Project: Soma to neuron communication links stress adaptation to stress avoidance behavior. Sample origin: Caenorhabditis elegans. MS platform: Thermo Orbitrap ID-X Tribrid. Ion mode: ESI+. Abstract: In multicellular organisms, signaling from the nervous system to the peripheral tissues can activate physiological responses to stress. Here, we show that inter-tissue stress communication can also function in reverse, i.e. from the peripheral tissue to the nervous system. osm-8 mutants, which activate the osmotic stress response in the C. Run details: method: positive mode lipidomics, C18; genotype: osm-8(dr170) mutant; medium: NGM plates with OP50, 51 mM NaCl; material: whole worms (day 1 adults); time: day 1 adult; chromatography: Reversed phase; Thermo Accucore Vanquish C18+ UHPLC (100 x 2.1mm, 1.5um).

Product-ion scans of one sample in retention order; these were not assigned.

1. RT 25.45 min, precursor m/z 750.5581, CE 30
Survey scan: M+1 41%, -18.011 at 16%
88.1119:1000
380.1779:30
123.8749:25
291.8480:25

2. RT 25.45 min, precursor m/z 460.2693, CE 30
159.0655:1000
383.3143:843
119.0855:682
178.8608:183

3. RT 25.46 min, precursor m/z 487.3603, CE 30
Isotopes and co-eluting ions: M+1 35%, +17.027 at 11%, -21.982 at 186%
487.3628:1000
59.2912:177
143.5323:173
52.5314:128

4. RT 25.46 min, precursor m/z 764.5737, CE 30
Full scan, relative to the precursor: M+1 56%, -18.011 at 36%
102.1274:1000
113.7226:38
191.6970:33
269.2778:33
349.9418:31
144.7628:30

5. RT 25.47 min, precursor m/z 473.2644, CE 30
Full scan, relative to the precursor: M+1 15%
59.0603:1000
107.2630:164
118.1577:156

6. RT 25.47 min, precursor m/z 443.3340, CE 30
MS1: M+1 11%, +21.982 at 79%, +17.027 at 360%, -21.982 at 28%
443.3348:1000
298.2551:175
384.9748:157
186.6005:151
56.2327:147

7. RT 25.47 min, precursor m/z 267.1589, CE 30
114.7304:1000
97.2151:972
265.0099:948
118.5302:864

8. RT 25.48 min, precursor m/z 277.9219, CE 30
107.9670:1000
146.1535:385
63.5657:227
105.5143:224
124.3882:218
108.8633:210

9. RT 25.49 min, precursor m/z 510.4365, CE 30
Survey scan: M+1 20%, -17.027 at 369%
169.4407:1000
214.8046:934
151.2833:916
59.0608:872
63.9439:865

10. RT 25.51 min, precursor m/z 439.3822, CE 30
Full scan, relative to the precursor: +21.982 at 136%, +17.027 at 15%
257.5269:1000
72.6304:876
64.1771:867
64.8997:859
70.7415:848

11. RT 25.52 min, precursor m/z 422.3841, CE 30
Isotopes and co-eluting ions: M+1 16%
59.4712:1000
89.6770:958
157.8756:903
413.5241:896
66.7724:872
217.4337:859
56.2386:858
234.2415:842
90.9106:811
110.7499:785
82.7640:739

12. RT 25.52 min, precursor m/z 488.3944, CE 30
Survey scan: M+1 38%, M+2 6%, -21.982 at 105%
88.1123:1000
311.0085:812
85.8903:796
79.0886:779

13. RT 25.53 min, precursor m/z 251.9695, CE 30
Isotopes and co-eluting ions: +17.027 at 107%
102.1276:1000
88.1123:241
110.6912:217
50.4762:198

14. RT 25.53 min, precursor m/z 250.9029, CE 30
132.1385:1000
133.1416:851
118.1224:634
107.9664:435
119.1262:312
80.9473:210
94.1054:182

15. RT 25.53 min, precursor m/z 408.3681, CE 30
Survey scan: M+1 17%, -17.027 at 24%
195.1213:1000
141.0344:705
244.9606:687
55.0544:584

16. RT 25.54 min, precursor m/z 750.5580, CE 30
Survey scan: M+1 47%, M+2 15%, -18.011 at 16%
88.1119:1000
687.2942:30
95.4696:28
87.1022:26
88.1509:24

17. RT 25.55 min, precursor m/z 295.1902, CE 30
158.6138:1000
163.9366:909
192.7232:902
169.6321:819

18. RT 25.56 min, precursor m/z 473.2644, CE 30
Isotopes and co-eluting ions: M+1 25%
59.0603:1000
352.7848:225
261.3770:213
67.3201:207
75.6441:196

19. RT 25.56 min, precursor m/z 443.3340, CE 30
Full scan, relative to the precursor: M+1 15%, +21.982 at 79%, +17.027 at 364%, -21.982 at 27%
443.3348:1000
172.2296:180
191.8262:176
59.2213:164
145.3988:164
377.3508:162
121.3479:156
63.1252:151
138.5768:144
95.4511:143

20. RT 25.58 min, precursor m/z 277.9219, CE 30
107.9665:1000
253.6300:196
55.8759:186
99.3163:179
65.6205:174
85.8007:167
50.7285:167
98.7107:166
104.3638:160

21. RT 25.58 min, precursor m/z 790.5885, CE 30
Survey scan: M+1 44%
89.0595:1000
133.0862:818
629.5192:524
304.3507:507
463.2007:448
662.1329:444
470.4419:435
631.1539:424

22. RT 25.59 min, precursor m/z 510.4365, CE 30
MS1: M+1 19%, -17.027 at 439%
350.0518:1000
130.9558:894
80.0766:888
249.0195:870
199.2402:821

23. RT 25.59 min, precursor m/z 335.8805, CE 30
107.9668:1000
112.0034:278
235.1201:272
155.9725:258

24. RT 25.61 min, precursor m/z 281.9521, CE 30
104.9923:1000
69.0890:435
59.9842:430
62.9550:418
148.1214:411

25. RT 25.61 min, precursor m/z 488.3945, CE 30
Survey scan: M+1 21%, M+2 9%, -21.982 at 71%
139.8786:1000
167.9859:976
485.1727:899

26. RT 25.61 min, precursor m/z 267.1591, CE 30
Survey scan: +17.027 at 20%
141.7196:1000
80.0636:935
65.4869:891
52.0864:883

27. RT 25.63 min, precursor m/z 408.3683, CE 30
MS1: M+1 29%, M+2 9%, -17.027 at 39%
195.1235:1000
129.1139:969
240.7348:887
58.0371:788

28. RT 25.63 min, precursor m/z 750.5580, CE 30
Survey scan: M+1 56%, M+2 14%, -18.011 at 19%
88.1120:1000

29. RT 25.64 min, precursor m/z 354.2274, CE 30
186.9945:1000
221.1182:929
98.5714:909
57.5520:895
115.7976:853
221.9166:795

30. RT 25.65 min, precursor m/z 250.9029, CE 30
133.1416:1000
132.1380:933
118.1231:362
107.9666:358
80.9478:210
175.1104:182
